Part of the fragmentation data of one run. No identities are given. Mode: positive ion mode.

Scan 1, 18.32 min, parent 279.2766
Peak: 149.123 / 805
Peak: 191.116 / 56
Peak: 201.106 / 177
Peak: 205.129 / 245
Peak: 219.129 / 999
Peak: 223.060 / 15

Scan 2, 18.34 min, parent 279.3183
Peak: 149.099 / 784
Peak: 169.086 / 23
Peak: 173.117 / 44
Peak: 191.117 / 12
Peak: 201.151 / 258
Peak: 205.097 / 258
Peak: 219.122 / 999
Peak: 225.054 / 25
Peak: 238.037 / 21
Peak: 243.117 / 28
Peak: 260.305 / 34
Peak: 261.235 / 15

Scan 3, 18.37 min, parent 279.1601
Peak: 149.097 / 940
Peak: 201.059 / 29
Peak: 205.138 / 442
Peak: 219.113 / 999
Peak: 223.148 / 35
Peak: 261.054 / 26

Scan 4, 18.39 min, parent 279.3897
Peak: 133.117 / 19
Peak: 145.055 / 27
Peak: 149.126 / 460
Peak: 191.119 / 48
Peak: 201.129 / 175
Peak: 205.080 / 238
Peak: 219.148 / 999
Peak: 221.179 / 27

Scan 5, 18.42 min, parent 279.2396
Peak: 149.137 / 480
Peak: 191.086 / 27
Peak: 201.070 / 63
Peak: 205.120 / 291
Peak: 219.157 / 999
Peak: 243.086 / 24
Peak: 261.181 / 75

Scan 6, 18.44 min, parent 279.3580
Peak: 149.141 / 640
Peak: 201.165 / 221
Peak: 204.212 / 19
Peak: 204.987 / 143
Peak: 205.186 / 159
Peak: 217.273 / 36
Peak: 219.095 / 999
Peak: 223.242 / 74
Peak: 243.233 / 30

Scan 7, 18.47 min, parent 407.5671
Peak: 128.155 / 18
Peak: 154.203 / 16
Peak: 171.898 / 22
Peak: 187.206 / 18
Peak: 201.237 / 25
Peak: 209.148 / 12
Peak: 222.258 / 14
Peak: 227.224 / 14
Peak: 229.211 / 14
Peak: 236.269 / 13
Peak: 259.287 / 38
Peak: 261.301 / 23
Peak: 276.305 / 23
Peak: 288.315 / 19
Peak: 327.236 / 15
Peak: 344.381 / 999
Peak: 345.386 / 105
Peak: 361.362 / 61

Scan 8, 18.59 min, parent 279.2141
Peak: 149.103 / 595
Peak: 150.091 / 25
Peak: 167.057 / 62
Peak: 185.179 / 41
Peak: 187.023 / 26
Peak: 191.179 / 12
Peak: 201.101 / 140
Peak: 204.877 / 35
Peak: 205.141 / 190
Peak: 219.100 / 999
Peak: 243.305 / 29
Peak: 251.084 / 42
Peak: 255.929 / 20
Peak: 261.320 / 54

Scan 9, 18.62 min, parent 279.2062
Peak: 121.148 / 38
Peak: 149.133 / 598
Peak: 167.179 / 41
Peak: 173.023 / 16
Peak: 194.179 / 12
Peak: 200.961 / 49
Peak: 201.212 / 22
Peak: 205.140 / 240
Peak: 207.148 / 13
Peak: 215.148 / 34
Peak: 219.112 / 999
Peak: 223.129 / 12
Peak: 250.992 / 15

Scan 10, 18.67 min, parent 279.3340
Peak: 149.126 / 538
Peak: 160.178 / 11
Peak: 167.120 / 42
Peak: 201.087 / 153
Peak: 202.929 / 10
Peak: 205.108 / 243
Peak: 209.117 / 17
Peak: 215.148 / 37
Peak: 219.126 / 999
Peak: 223.148 / 16
Peak: 237.960 / 17
Peak: 243.273 / 32
Peak: 260.974 / 39
Peak: 261.254 / 65

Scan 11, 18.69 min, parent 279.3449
Peak: 149.116 / 412
Peak: 152.117 / 17
Peak: 167.170 / 21
Peak: 183.148 / 12
Peak: 201.173 / 164
Peak: 205.094 / 189
Peak: 219.103 / 999
Peak: 221.148 / 30
Peak: 222.901 / 27
Peak: 223.139 / 25

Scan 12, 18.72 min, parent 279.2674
Peak: 119.117 / 59
Peak: 134.117 / 20
Peak: 149.155 / 986
Peak: 171.117 / 28
Peak: 201.150 / 245
Peak: 205.126 / 235
Peak: 211.148 / 33
Peak: 219.089 / 999

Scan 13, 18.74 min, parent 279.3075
Peak: 149.097 / 335
Peak: 160.148 / 11
Peak: 183.086 / 14
Peak: 201.096 / 146
Peak: 204.811 / 19
Peak: 205.155 / 177
Peak: 217.211 / 10
Peak: 219.129 / 999
Peak: 236.929 / 17
Peak: 254.306 / 23
Peak: 255.961 / 24
Peak: 261.179 / 10

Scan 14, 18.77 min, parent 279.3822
Peak: 141.180 / 32
Peak: 149.100 / 750
Peak: 163.211 / 13
Peak: 173.180 / 23
Peak: 187.211 / 24
Peak: 191.054 / 31
Peak: 201.154 / 237
Peak: 204.242 / 13
Peak: 205.125 / 323
Peak: 209.178 / 13
Peak: 219.149 / 999
Peak: 223.230 / 35
Peak: 233.210 / 47
Peak: 235.211 / 27
Peak: 237.179 / 49
Peak: 249.273 / 13
Peak: 261.269 / 51

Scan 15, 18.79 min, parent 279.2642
Peak: 149.097 / 797
Peak: 163.055 / 19
Peak: 167.107 / 119
Peak: 173.210 / 13
Peak: 191.125 / 21
Peak: 201.111 / 133
Peak: 201.246 / 35
Peak: 204.112 / 30
Peak: 205.135 / 249
Peak: 219.108 / 999
Peak: 223.255 / 48
Peak: 261.057 / 18

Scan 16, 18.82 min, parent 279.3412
Peak: 109.136 / 89
Peak: 149.109 / 666
Peak: 165.211 / 13
Peak: 167.117 / 40
Peak: 189.179 / 15
Peak: 197.179 / 56
Peak: 201.127 / 169
Peak: 205.125 / 278
Peak: 219.150 / 999
Peak: 223.273 / 12
Peak: 261.267 / 52

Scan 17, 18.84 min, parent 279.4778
Peak: 145.148 / 15
Peak: 149.104 / 652
Peak: 158.961 / 16
Peak: 185.117 / 44
Peak: 199.242 / 24
Peak: 201.123 / 335
Peak: 205.098 / 251
Peak: 219.147 / 999
Peak: 221.117 / 38
Peak: 241.926 / 23
Peak: 261.305 / 68

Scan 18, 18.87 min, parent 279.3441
Peak: 149.115 / 470
Peak: 159.117 / 13
Peak: 167.180 / 19
Peak: 191.170 / 40
Peak: 201.108 / 229
Peak: 205.187 / 333
Peak: 219.136 / 999
Peak: 222.992 / 75
Peak: 233.148 / 14
Peak: 243.179 / 28
Peak: 248.211 / 11
Peak: 250.898 / 12
Peak: 255.867 / 21
Peak: 260.179 / 46
Peak: 261.257 / 32
Peak: 274.961 / 67

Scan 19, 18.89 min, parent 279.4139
Peak: 149.111 / 496
Peak: 165.148 / 15
Peak: 173.024 / 10
Peak: 199.086 / 14
Peak: 201.045 / 95
Peak: 201.231 / 14
Peak: 205.126 / 225
Peak: 217.242 / 34
Peak: 219.104 / 999
Peak: 243.085 / 13
Peak: 263.179 / 23

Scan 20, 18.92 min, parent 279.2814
Peak: 149.106 / 499
Peak: 163.149 / 61
Peak: 167.188 / 42
Peak: 180.211 / 21
Peak: 187.242 / 15
Peak: 201.141 / 255
Peak: 205.175 / 250
Peak: 219.127 / 999
Peak: 220.085 / 19

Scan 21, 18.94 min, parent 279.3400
Peak: 149.129 / 377
Peak: 199.117 / 29
Peak: 201.109 / 204
Peak: 205.135 / 220
Peak: 219.116 / 999
Peak: 261.200 / 66

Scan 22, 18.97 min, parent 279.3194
Peak: 149.130 / 252
Peak: 167.054 / 18
Peak: 191.085 / 16
Peak: 201.108 / 74
Peak: 205.128 / 169
Peak: 219.137 / 999
Peak: 260.180 / 35
Peak: 261.238 / 34

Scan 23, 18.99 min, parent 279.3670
Peak: 119.117 / 64
Peak: 147.148 / 34
Peak: 149.094 / 627
Peak: 201.086 / 285
Peak: 205.185 / 187
Peak: 206.242 / 27
Peak: 219.128 / 999
Peak: 222.930 / 19
Peak: 243.085 / 22
Peak: 260.992 / 27

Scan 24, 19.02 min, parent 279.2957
Peak: 137.085 / 11
Peak: 141.054 / 37
Peak: 149.145 / 652
Peak: 159.166 / 22
Peak: 167.200 / 14
Peak: 201.105 / 139
Peak: 203.084 / 14
Peak: 204.904 / 81
Peak: 205.192 / 168
Peak: 215.085 / 24
Peak: 219.112 / 999
Peak: 252.086 / 50
Peak: 261.135 / 79

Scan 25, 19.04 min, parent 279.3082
Peak: 123.084 / 11
Peak: 149.131 / 624
Peak: 167.121 / 55
Peak: 173.085 / 16
Peak: 191.210 / 14
Peak: 201.079 / 273
Peak: 201.255 / 84
Peak: 205.092 / 279
Peak: 215.179 / 35
Peak: 219.131 / 999
Peak: 220.117 / 16
Peak: 221.172 / 17
Peak: 223.116 / 11
Peak: 231.149 / 12

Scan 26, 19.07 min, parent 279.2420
Peak: 149.115 / 693
Peak: 167.117 / 38
Peak: 190.983 / 17
Peak: 201.161 / 105
Peak: 205.146 / 299
Peak: 208.180 / 68
Peak: 219.114 / 999
Peak: 223.086 / 13
Peak: 237.148 / 26
Peak: 238.023 / 16
Peak: 243.145 / 54
Peak: 261.201 / 32

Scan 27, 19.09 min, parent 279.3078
Peak: 149.136 / 635
Peak: 191.155 / 56
Peak: 201.109 / 40
Peak: 205.187 / 199
Peak: 218.273 / 11
Peak: 219.128 / 999
Peak: 225.148 / 15
Peak: 236.211 / 32
Peak: 243.305 / 23

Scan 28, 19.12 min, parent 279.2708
Peak: 149.101 / 427
Peak: 150.149 / 23
Peak: 201.110 / 125
Peak: 205.107 / 204
Peak: 205.227 / 18
Peak: 219.135 / 999
Peak: 243.253 / 27
Peak: 255.961 / 14
Peak: 261.149 / 23

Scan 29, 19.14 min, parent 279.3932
Peak: 149.110 / 471
Peak: 191.055 / 17
Peak: 201.090 / 166
Peak: 205.060 / 214
Peak: 219.121 / 999

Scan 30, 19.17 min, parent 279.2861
Peak: 149.132 / 513
Peak: 191.023 / 27
Peak: 201.117 / 84
Peak: 205.187 / 193
Peak: 209.117 / 18
Peak: 219.135 / 999
Peak: 223.148 / 12
Peak: 232.273 / 12
Peak: 238.054 / 13
Peak: 243.211 / 12

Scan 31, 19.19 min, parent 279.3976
Peak: 149.111 / 519
Peak: 167.055 / 22
Peak: 173.210 / 22
Peak: 181.211 / 11
Peak: 201.125 / 109
Peak: 205.138 / 239
Peak: 219.127 / 999
Peak: 220.161 / 20
Peak: 237.211 / 20
Peak: 261.217 / 21

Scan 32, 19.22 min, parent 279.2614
Peak: 149.102 / 739
Peak: 191.148 / 64
Peak: 201.062 / 124
Peak: 204.761 / 111
Peak: 205.138 / 379
Peak: 218.117 / 50
Peak: 219.145 / 999
Peak: 243.155 / 80
Peak: 261.150 / 19
Peak: 263.148 / 19
Peak: 276.867 / 83

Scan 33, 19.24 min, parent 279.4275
Peak: 149.125 / 308
Peak: 191.088 / 34
Peak: 201.115 / 113
Peak: 205.138 / 228
Peak: 206.117 / 12
Peak: 219.132 / 999
Peak: 220.085 / 10
Peak: 223.143 / 31
Peak: 255.898 / 13
Peak: 260.242 / 39
Peak: 261.297 / 46

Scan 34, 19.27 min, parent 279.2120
Peak: 134.179 / 11
Peak: 136.148 / 68
Peak: 138.053 / 14
Peak: 149.127 / 517
Peak: 176.163 / 65
Peak: 177.143 / 24
Peak: 189.158 / 79
Peak: 190.086 / 38
Peak: 201.142 / 168
Peak: 204.210 / 16
Peak: 205.089 / 140
Peak: 214.273 / 28
Peak: 219.135 / 999
Peak: 221.117 / 31
Peak: 261.211 / 43

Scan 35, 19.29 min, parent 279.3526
Peak: 137.113 / 27
Peak: 149.093 / 596
Peak: 167.116 / 18
Peak: 171.180 / 20
Peak: 179.148 / 23
Peak: 201.113 / 147
Peak: 205.131 / 148
Peak: 206.117 / 26
Peak: 219.147 / 999
Peak: 223.199 / 85
Peak: 224.148 / 24
Peak: 261.242 / 45

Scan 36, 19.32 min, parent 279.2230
Peak: 137.054 / 36
Peak: 147.148 / 15
Peak: 149.156 / 685
Peak: 150.164 / 48
Peak: 162.106 / 16
Peak: 167.145 / 52
Peak: 201.145 / 133
Peak: 205.160 / 340
Peak: 215.242 / 39
Peak: 219.134 / 999
Peak: 223.179 / 31
Peak: 232.211 / 31
Peak: 237.242 / 25
Peak: 243.274 / 37
Peak: 259.054 / 11
Peak: 261.242 / 25

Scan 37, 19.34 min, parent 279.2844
Peak: 138.180 / 32
Peak: 149.141 / 668
Peak: 161.210 / 27
Peak: 179.148 / 33
Peak: 201.110 / 253
Peak: 205.175 / 304
Peak: 209.210 / 30
Peak: 214.180 / 25
Peak: 215.022 / 17
Peak: 219.122 / 999
Peak: 221.242 / 30
Peak: 229.241 / 16
Peak: 232.216 / 38
Peak: 242.273 / 51
Peak: 243.242 / 52
Peak: 250.273 / 30
Peak: 261.242 / 59

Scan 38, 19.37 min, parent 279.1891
Peak: 137.162 / 24
Peak: 149.149 / 419
Peak: 178.148 / 14
Peak: 182.179 / 25
Peak: 191.179 / 29
Peak: 201.210 / 93
Peak: 204.811 / 30
Peak: 205.131 / 165
Peak: 215.180 / 50
Peak: 219.138 / 999
Peak: 223.117 / 60
Peak: 232.210 / 12
Peak: 243.125 / 57
Peak: 250.230 / 42
Peak: 261.055 / 26

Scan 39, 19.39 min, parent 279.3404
Peak: 109.148 / 23
Peak: 137.179 / 29
Peak: 149.082 / 387
Peak: 167.064 / 24
Peak: 191.148 / 19
Peak: 198.179 / 16
Peak: 201.147 / 208
Peak: 205.162 / 480
Peak: 209.211 / 47
Peak: 219.111 / 999
Peak: 232.148 / 32
Peak: 237.774 / 17
Peak: 250.171 / 19
Peak: 261.096 / 25

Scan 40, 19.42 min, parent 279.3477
Peak: 119.117 / 21
Peak: 125.117 / 17
Peak: 149.146 / 426
Peak: 164.211 / 11
Peak: 201.096 / 136
Peak: 205.149 / 413
Peak: 219.118 / 999
Peak: 222.179 / 22
Peak: 223.059 / 24
Peak: 224.248 / 41
Peak: 233.180 / 16
Peak: 243.274 / 12
Peak: 261.118 / 25

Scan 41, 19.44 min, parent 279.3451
Peak: 149.125 / 629
Peak: 185.085 / 30
Peak: 189.117 / 11
Peak: 191.179 / 49
Peak: 201.123 / 142
Peak: 204.785 / 20
Peak: 205.171 / 237
Peak: 219.080 / 999
Peak: 220.054 / 23
Peak: 222.211 / 35
Peak: 223.211 / 41
Peak: 240.210 / 17
Peak: 242.148 / 21

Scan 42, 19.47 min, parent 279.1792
Peak: 149.077 / 516
Peak: 179.117 / 15
Peak: 201.115 / 137
Peak: 205.134 / 208
Peak: 219.119 / 999
Peak: 220.117 / 32
Peak: 237.079 / 15
Peak: 255.086 / 45
Peak: 261.079 / 32

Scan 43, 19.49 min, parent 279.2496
Peak: 132.117 / 14
Peak: 149.104 / 732
Peak: 159.117 / 12
Peak: 162.179 / 14
Peak: 201.118 / 174
Peak: 205.102 / 101
Peak: 213.117 / 53
Peak: 215.148 / 21
Peak: 219.138 / 999
Peak: 261.252 / 86

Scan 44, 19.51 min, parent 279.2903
Peak: 149.083 / 837
Peak: 163.179 / 12
Peak: 201.151 / 89
Peak: 205.082 / 327
Peak: 219.145 / 999
Peak: 246.211 / 16
Peak: 261.279 / 66

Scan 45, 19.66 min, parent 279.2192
Peak: 149.132 / 774
Peak: 153.084 / 11
Peak: 165.148 / 46
Peak: 201.240 / 20
Peak: 205.077 / 405
Peak: 219.112 / 999
Peak: 223.211 / 11
Peak: 260.215 / 57
Peak: 261.149 / 58

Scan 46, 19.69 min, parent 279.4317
Peak: 149.122 / 597
Peak: 191.148 / 27
Peak: 201.097 / 59
Peak: 205.145 / 169
Peak: 219.155 / 999
Peak: 219.836 / 57
Peak: 220.212 / 49
Peak: 220.992 / 13
Peak: 238.929 / 19
Peak: 255.928 / 10
Peak: 261.172 / 33

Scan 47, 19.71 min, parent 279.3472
Peak: 149.115 / 433
Peak: 190.993 / 52
Peak: 201.134 / 178
Peak: 205.148 / 315
Peak: 208.148 / 19
Peak: 219.150 / 999
Peak: 223.148 / 11
Peak: 243.294 / 37
Peak: 252.242 / 13
Peak: 261.189 / 77
Peak: 263.242 / 29

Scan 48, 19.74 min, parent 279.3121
Peak: 149.134 / 385
Peak: 164.992 / 11
Peak: 168.960 / 25
Peak: 173.180 / 48
Peak: 195.211 / 18
Peak: 201.092 / 139
Peak: 204.934 / 49
Peak: 205.196 / 198
Peak: 215.148 / 12
Peak: 219.116 / 999
Peak: 223.117 / 15
Peak: 233.117 / 23
Peak: 261.238 / 30

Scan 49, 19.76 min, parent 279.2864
Peak: 149.125 / 603
Peak: 173.117 / 15
Peak: 191.149 / 35
Peak: 201.110 / 198
Peak: 205.156 / 414
Peak: 207.024 / 22
Peak: 219.127 / 999
Peak: 223.196 / 55
Peak: 243.211 / 21
Peak: 250.898 / 16

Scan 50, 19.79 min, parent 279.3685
Peak: 149.139 / 508
Peak: 201.136 / 133
Peak: 205.123 / 246
Peak: 211.148 / 11
Peak: 219.141 / 999
Peak: 220.085 / 12
Peak: 222.242 / 38
Peak: 233.117 / 12
Peak: 251.117 / 19
Peak: 261.055 / 13

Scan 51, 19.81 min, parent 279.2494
Peak: 121.086 / 31
Peak: 149.124 / 591
Peak: 160.117 / 35
Peak: 163.180 / 14
Peak: 201.140 / 145
Peak: 205.095 / 120
Peak: 219.131 / 999
Peak: 223.117 / 89
Peak: 233.242 / 22
Peak: 243.272 / 11
Peak: 263.211 / 14

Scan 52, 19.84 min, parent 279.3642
Peak: 149.123 / 448
Peak: 167.148 / 14
Peak: 201.152 / 115
Peak: 201.232 / 18
Peak: 205.065 / 347
Peak: 215.085 / 56
Peak: 219.106 / 999
Peak: 240.179 / 44
Peak: 261.149 / 19

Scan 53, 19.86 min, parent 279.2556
Peak: 122.117 / 27
Peak: 149.120 / 628
Peak: 165.148 / 18
Peak: 197.055 / 14
Peak: 201.132 / 161
Peak: 205.088 / 182
Peak: 209.086 / 52
Peak: 214.211 / 31
Peak: 219.157 / 999
Peak: 220.077 / 41
Peak: 236.929 / 10
Peak: 261.148 / 23

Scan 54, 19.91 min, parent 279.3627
Peak: 134.179 / 27
Peak: 149.155 / 649
Peak: 201.219 / 198
Peak: 205.067 / 395
Peak: 215.191 / 79
Peak: 219.131 / 999
Peak: 221.147 / 18
Peak: 261.148 / 25

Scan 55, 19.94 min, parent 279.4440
Peak: 149.142 / 537
Peak: 161.180 / 17
Peak: 190.904 / 18
Peak: 191.187 / 15
Peak: 201.129 / 136
Peak: 205.175 / 193
Peak: 219.128 / 999
Peak: 223.079 / 18
Peak: 261.295 / 17

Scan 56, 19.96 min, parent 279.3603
Peak: 149.098 / 335
Peak: 173.142 / 20
Peak: 201.108 / 281
Peak: 205.141 / 229
Peak: 219.105 / 999
Peak: 223.023 / 22
Peak: 242.050 / 11
Peak: 256.025 / 17
Peak: 260.993 / 28

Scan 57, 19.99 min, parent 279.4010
Peak: 149.138 / 696
Peak: 199.241 / 11
Peak: 201.102 / 145
Peak: 205.173 / 336
Peak: 219.153 / 999
Peak: 223.242 / 47
Peak: 237.211 / 64
Peak: 243.273 / 16
Peak: 255.867 / 16
Peak: 267.148 / 52

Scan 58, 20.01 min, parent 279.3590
Peak: 149.108 / 460
Peak: 167.116 / 27
Peak: 173.054 / 38
Peak: 191.075 / 10
Peak: 201.135 / 180
Peak: 205.118 / 216
Peak: 219.141 / 999
Peak: 223.018 / 54
Peak: 223.196 / 30
Peak: 261.241 / 10

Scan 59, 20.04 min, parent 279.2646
Peak: 121.116 / 20
Peak: 149.136 / 296
Peak: 167.148 / 12
Peak: 171.198 / 17
Peak: 187.148 / 15
Peak: 201.139 / 76
Peak: 205.130 / 215
Peak: 219.143 / 999
Peak: 220.023 / 18
Peak: 242.929 / 11

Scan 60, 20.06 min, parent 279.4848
Peak: 149.104 / 647
Peak: 159.116 / 20
Peak: 191.016 / 28
Peak: 197.180 / 53
Peak: 201.140 / 153
Peak: 205.091 / 552
Peak: 219.095 / 999
Peak: 223.148 / 34
Peak: 237.211 / 19
Peak: 250.930 / 41
Peak: 270.773 / 33

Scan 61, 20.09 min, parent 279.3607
Peak: 123.147 / 12
Peak: 149.159 / 904
Peak: 191.209 / 21
Peak: 199.211 / 16
Peak: 201.129 / 122
Peak: 205.158 / 438
Peak: 219.113 / 999
Peak: 233.116 / 14
Peak: 263.179 / 28

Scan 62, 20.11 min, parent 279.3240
Peak: 149.137 / 359
Peak: 167.086 / 33
Peak: 201.114 / 103
Peak: 205.107 / 160
Peak: 214.992 / 39
Peak: 219.131 / 999
Peak: 220.200 / 25
Peak: 223.054 / 11
Peak: 233.180 / 41

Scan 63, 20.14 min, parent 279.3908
Peak: 149.133 / 483
Peak: 171.117 / 28
Peak: 175.211 / 28
Peak: 190.055 / 33
Peak: 191.086 / 15
Peak: 201.139 / 180
Peak: 203.867 / 11
Peak: 205.152 / 184
Peak: 205.242 / 22
Peak: 219.170 / 999
Peak: 233.116 / 12
Peak: 242.242 / 37
Peak: 251.023 / 32

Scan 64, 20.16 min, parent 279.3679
Peak: 96.117 / 17
Peak: 149.110 / 356
Peak: 201.111 / 193
Peak: 205.146 / 212
Peak: 205.239 / 40
Peak: 219.118 / 999
Peak: 223.210 / 25
Peak: 240.210 / 21
Peak: 243.148 / 36
Peak: 251.273 / 53

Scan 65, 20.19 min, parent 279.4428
Peak: 121.117 / 14
Peak: 149.121 / 419
Peak: 159.180 / 17
Peak: 167.188 / 20
Peak: 173.212 / 17
Peak: 201.133 / 150
Peak: 205.092 / 94
Peak: 219.144 / 999
Peak: 223.202 / 15
Peak: 237.992 / 12
Peak: 238.218 / 14

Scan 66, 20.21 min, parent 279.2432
Peak: 121.117 / 21
Peak: 149.105 / 558
Peak: 174.180 / 14
Peak: 191.056 / 22
Peak: 197.148 / 17
Peak: 201.096 / 174
Peak: 204.994 / 116
Peak: 205.226 / 132
Peak: 219.124 / 999
Peak: 223.172 / 72
Peak: 255.932 / 44

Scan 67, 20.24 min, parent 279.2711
Peak: 149.140 / 639
Peak: 167.069 / 33
Peak: 201.131 / 193
Peak: 204.981 / 188
Peak: 205.185 / 127
Peak: 219.131 / 999
Peak: 223.179 / 11
Peak: 261.304 / 62
Peak: 263.148 / 11

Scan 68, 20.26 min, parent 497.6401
Peak: 201.097 / 476
Peak: 203.122 / 999
Peak: 204.179 / 133
Peak: 223.211 / 152
Peak: 334.211 / 183
Peak: 335.278 / 365
Peak: 407.305 / 140
Peak: 437.366 / 33
Peak: 487.739 / 23

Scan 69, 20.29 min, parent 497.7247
Peak: 179.023 / 219
Peak: 201.086 / 206
Peak: 202.022 / 50
Peak: 203.152 / 999
Peak: 316.742 / 293
Peak: 397.211 / 226
Peak: 419.430 / 71
Peak: 437.384 / 286
Peak: 438.427 / 32
Peak: 467.274 / 97
Peak: 479.510 / 436

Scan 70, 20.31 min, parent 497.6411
Peak: 201.136 / 692
Peak: 203.070 / 999
Peak: 334.273 / 160
Peak: 377.422 / 17
Peak: 437.515 / 108
Peak: 438.461 / 185
Peak: 469.245 / 296

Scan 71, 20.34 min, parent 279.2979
Peak: 140.139 / 17
Peak: 149.133 / 444
Peak: 190.179 / 20
Peak: 201.119 / 133
Peak: 204.086 / 37
Peak: 205.047 / 268
Peak: 205.233 / 52
Peak: 219.106 / 999
Peak: 221.180 / 72
Peak: 233.211 / 25

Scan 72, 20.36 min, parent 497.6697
Peak: 203.108 / 530
Peak: 228.148 / 318
Peak: 315.180 / 352
Peak: 382.179 / 233
Peak: 399.337 / 40
Peak: 414.178 / 40
Peak: 419.366 / 125
Peak: 437.476 / 999
Peak: 442.680 / 807
Peak: 452.238 / 31
Peak: 479.349 / 715

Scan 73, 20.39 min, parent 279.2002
Peak: 140.117 / 84
Peak: 149.082 / 999
Peak: 177.210 / 15
Peak: 191.241 / 25
Peak: 201.167 / 119
Peak: 205.091 / 381
Peak: 205.258 / 80
Peak: 215.117 / 63
Peak: 219.130 / 986
Peak: 223.023 / 26
Peak: 242.258 / 46
Peak: 251.273 / 41
Peak: 252.838 / 97
Peak: 260.179 / 40
Peak: 264.086 / 82

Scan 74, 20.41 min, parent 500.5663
Peak: 145.157 / 210
Peak: 161.136 / 145
Peak: 165.083 / 114
Peak: 173.202 / 75
Peak: 187.219 / 129
Peak: 189.232 / 289
Peak: 201.188 / 400
Peak: 203.180 / 100
Peak: 215.258 / 999
Peak: 229.165 / 126
Peak: 233.265 / 228
Peak: 275.180 / 67
Peak: 285.357 / 873
Peak: 287.305 / 103
Peak: 303.357 / 732
Peak: 309.305 / 90
Peak: 327.273 / 101
Peak: 395.242 / 114

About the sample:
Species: Chlosyne lacinia
Method: positive mode, ion trap
Material: feces
Extract: methanol:water 7:3
Data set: C.lacinia e T. diversifolia
Repository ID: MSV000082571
